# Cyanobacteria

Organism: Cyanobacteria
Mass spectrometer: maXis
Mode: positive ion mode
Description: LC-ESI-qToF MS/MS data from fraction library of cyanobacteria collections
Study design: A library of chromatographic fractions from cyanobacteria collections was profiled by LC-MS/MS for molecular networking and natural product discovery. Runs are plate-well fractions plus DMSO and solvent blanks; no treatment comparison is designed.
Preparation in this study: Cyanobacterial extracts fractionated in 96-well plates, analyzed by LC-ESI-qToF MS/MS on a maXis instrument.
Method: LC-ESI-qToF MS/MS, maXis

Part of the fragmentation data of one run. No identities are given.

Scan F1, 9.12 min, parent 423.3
121.1	5
135.1	6
167.1	5
216.9	5
220.9	8
242.3	5
288.0	7
288.9	30
289.1	5
385.2	6
386.2	6
392.8	6
400.1	6
408.4	9
415.8	6
421.2	8
423.3	9
423.3	100
423.5	8

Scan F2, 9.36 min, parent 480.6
227.0	6
254.3	8
452.8	5
457.2	6
464.5	6
467.3	7
480.3	11
480.4	5
480.5	100

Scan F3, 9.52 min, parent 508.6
71.2	4
102.1	4
147.0	4
156.1	3
238.1	4
256.3	3
257.3	3
268.3	4
280.3	3
284.3	4
288.9	4
372.2	3
396.3	4
439.4	3
449.8	4
464.2	4
482.1	4
482.5	4
505.4	3
508.4	4
508.6	100
508.7	4

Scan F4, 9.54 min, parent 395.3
136.6	3
191.0	3
262.9	4
267.1	4
269.1	5
284.1	4
299.2	5
313.2	4
331.2	4
334.3	4
355.2	3
357.1	4
362.2	4
372.2	3
380.8	4
387.4	4
393.2	13
393.3	3
393.4	3
395.0	4
395.2	3
395.3	100

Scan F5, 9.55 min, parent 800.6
63.7	6
89.3	7
233.2	4
242.9	5
266.2	5
291.2	4
340.3	5
391.1	6
429.2	4
468.4	5
488.3	5
523.3	5
543.8	5
599.9	6
624.5	21
625.5	11
664.4	4
665.5	4
782.5	9
799.0	6
800.5	8
800.5	100

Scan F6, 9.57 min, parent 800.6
144.4	3
216.9	5
278.9	2
341.3	2
342.3	3
356.0	2
395.3	2
428.8	2
430.9	3
444.9	2
454.3	2
537.9	3
565.4	2
592.8	2
624.5	28
625.5	15
625.6	3
626.5	5
629.4	3
666.6	3
705.9	3
800.5	100

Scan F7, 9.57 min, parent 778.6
226.9	15
249.2	8
252.3	10
254.3	8
264.3	23
282.3	37
283.3	10
288.9	7
300.3	21
308.3	10
340.3	8
536.5	8
548.5	8
566.5	7
567.5	7
584.5	24
585.5	11
602.5	100
603.5	45
604.5	21
760.6	10
778.6	61

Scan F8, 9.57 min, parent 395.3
123.1	7
150.0	6
167.0	5
195.6	8
226.9	6
251.1	6
291.2	6
305.3	5
308.1	7
357.1	5
364.8	6
393.2	18
395.2	7
395.2	4
395.3	100

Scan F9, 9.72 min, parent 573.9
47.1	60
67.4	60
169.0	67
172.0	76
191.9	55
226.9	82
227.2	85
267.2	57
276.2	78
288.9	55
301.1	61
305.0	63
330.3	100
357.2	60
373.3	81
437.1	57
462.3	64
522.7	72
535.8	57
537.0	81
565.9	55
573.9	91

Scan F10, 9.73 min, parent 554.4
142.9	6
163.0	7
177.8	6
178.9	6
210.1	7
227.0	13
276.2	6
285.8	6
306.9	6
380.3	7
492.5	6
525.3	6
529.5	6
543.4	6
551.4	10
551.6	8
551.9	6
552.4	7
552.5	6
554.4	100
554.6	9
554.7	6

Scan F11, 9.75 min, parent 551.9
173.2	43
177.1	59
216.9	52
227.1	51
256.3	47
262.9	47
288.9	54
295.3	43
415.1	46
445.8	48
504.3	47
508.5	62
528.0	44
528.5	54
532.5	48
539.0	51
540.5	47
542.4	45
543.4	100
549.4	49
551.6	84
551.9	48

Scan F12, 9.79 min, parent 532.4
177.1	8
200.9	7
226.9	9
232.1	8
267.3	8
316.8	9
329.2	8
380.9	8
453.8	8
457.3	8
486.8	8
495.3	8
496.3	8
521.4	11
522.4	9
529.2	9
529.3	8
529.4	9
529.8	12
530.5	29
532.4	100
532.5	14

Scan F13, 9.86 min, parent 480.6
109.9	5
149.0	5
196.1	5
215.7	6
228.3	5
254.3	6
274.8	4
288.7	4
392.8	4
401.3	4
421.1	4
469.4	5
477.3	4
478.0	4
478.2	7
478.3	5
478.5	3
480.3	4
480.5	100

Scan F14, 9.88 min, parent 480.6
181.1	4
229.3	3
242.3	4
254.3	4
255.3	5
256.3	3
270.3	3
297.2	3
338.4	4
339.4	4
365.3	3
382.3	3
413.3	3
442.9	5
463.4	3
464.5	4
470.1	4
478.3	6
478.5	5
480.3	4
480.4	5
480.5	100

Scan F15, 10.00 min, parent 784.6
123.5	9
159.0	9
226.9	14
242.9	16
274.0	12
308.1	10
328.2	9
353.3	9
393.2	10
400.8	14
410.5	9
447.9	9
515.9	9
559.3	8
567.9	8
582.8	9
608.5	58
609.5	17
717.4	9
726.4	10
739.4	8
784.6	100

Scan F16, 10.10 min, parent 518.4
249.1	17
264.3	16
270.3	18
305.1	47
306.1	21
361.2	100
362.2	18
384.8	15
451.4	20
464.6	16
473.3	64
474.3	40
475.3	17
477.2	19
480.0	18
482.3	21
483.1	16
485.3	21
486.3	15
518.3	18
518.4	40
518.6	38

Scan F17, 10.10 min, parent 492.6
143.8	28
207.0	28
213.1	38
226.9	26
243.3	29
257.3	25
262.5	28
268.3	25
305.1	26
328.3	27
332.8	28
351.2	28
361.2	59
413.3	29
440.9	27
448.0	39
473.3	100
474.3	52
475.2	32
489.4	31
489.8	36
492.5	90

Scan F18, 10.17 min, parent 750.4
159.0	10
227.0	9
230.2	11
337.1	11
346.8	13
370.2	10
430.9	10
553.9	10
574.5	9
654.3	11
663.8	10
693.3	16
709.1	10
709.4	100
710.4	83
710.8	10
710.9	9
711.4	57
712.4	33
733.9	11
744.6	9
746.9	16

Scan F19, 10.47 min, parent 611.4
243.2	3
257.2	3
355.1	3
430.9	3
456.4	3
473.9	3
530.5	3
573.6	3
576.4	3
576.9	4
582.4	3
600.4	3
601.0	4
608.9	3
609.1	4
609.3	3
609.4	3
609.4	8
609.9	3
611.3	4
611.4	100
611.6	4

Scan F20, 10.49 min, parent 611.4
184.9	5
201.0	6
214.1	3
227.0	6
243.2	3
265.2	3
268.3	3
284.3	3
320.3	3
330.2	4
362.9	4
404.9	4
473.9	3
509.3	3
530.5	3
530.5	3
541.8	3
564.6	4
608.7	3
609.5	4
611.4	100
611.6	4

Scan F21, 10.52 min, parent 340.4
225.1	5
236.5	5
240.3	6
298.3	6
301.9	5
312.7	5
321.3	7
338.1	6
338.3	4
340.2	11
340.3	7
340.4	100

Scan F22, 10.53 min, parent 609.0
135.0	55
184.9	48
227.0	67
239.9	49
271.0	49
273.1	48
283.3	52
312.3	51
327.3	52
340.4	53
450.8	56
456.8	56
472.9	49
481.4	56
576.4	53
600.9	56
601.9	100
606.4	78
607.4	88
608.7	89
608.9	72
609.1	67

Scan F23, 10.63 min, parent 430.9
56.2	6
90.9	7
91.0	5
129.5	5
159.0	17
165.1	6
183.5	6
184.9	7
223.0	5
226.1	6
227.0	100
228.0	13
252.9	9
320.9	13
347.1	5
362.9	6
364.2	6
428.3	6
428.3	5
428.4	6
429.3	18
431.3	6

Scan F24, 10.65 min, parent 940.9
91.0	9
159.0	17
163.0	9
227.0	27
289.9	11
362.9	15
369.7	7
430.9	11
453.1	8
499.0	8
508.6	7
521.6	8
522.6	100
523.6	33
524.6	11
598.7	8
634.9	8
672.8	8
706.5	7
803.8	7
806.3	8
846.3	7

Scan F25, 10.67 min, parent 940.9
128.9	8
159.0	11
174.9	10
227.0	46
228.0	7
240.9	8
242.1	7
242.9	13
269.1	8
362.9	22
417.4	7
494.6	12
522.6	100
523.6	37
524.6	14
634.9	7
693.8	7
702.9	8
770.9	10
791.8	9
873.7	7
921.3	8

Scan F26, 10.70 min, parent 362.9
79.4	7
91.0	7
96.3	6
110.0	9
134.1	8
139.0	9
148.1	7
156.9	6
158.6	6
159.0	46
160.0	10
177.0	8
227.0	100
298.9	8
336.1	7
357.4	7
360.2	9
361.1	8
362.7	7
363.2	13
363.2	11
363.3	6

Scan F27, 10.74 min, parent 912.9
226.9	21
266.6	11
269.0	9
271.0	10
401.3	9
404.9	10
438.5	12
442.9	10
447.9	10
476.4	10
494.6	100
495.6	43
496.6	16
499.9	11
502.4	11
522.6	17
523.6	11
531.8	14
598.9	10
762.8	10
831.8	12
909.7	12

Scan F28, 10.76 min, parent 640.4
159.0	9
226.9	9
229.1	8
235.1	11
283.3	9
302.2	8
308.9	8
357.7	8
362.9	9
363.9	8
424.2	9
494.6	8
530.5	8
572.4	7
574.4	7
594.3	8
597.2	9
619.4	9
621.4	8
637.5	9
638.5	8
640.4	100

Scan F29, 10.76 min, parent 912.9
159.0	8
226.9	11
229.0	9
294.9	8
362.9	14
382.3	9
385.9	9
425.1	8
436.5	8
480.6	8
494.6	100
495.6	29
522.6	10
573.4	8
592.9	8
608.9	9
636.5	8
708.6	8
721.4	8
754.0	8
909.7	15
912.9	8

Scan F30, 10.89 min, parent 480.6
107.0	2
125.3	2
135.1	3
144.1	2
147.0	3
253.6	3
289.2	2
307.2	2
342.6	3
345.2	3
371.2	4
407.3	3
439.4	3
441.3	9
477.1	2
477.3	3
477.5	2
478.4	4
480.2	3
480.3	3
480.4	4
480.6	100
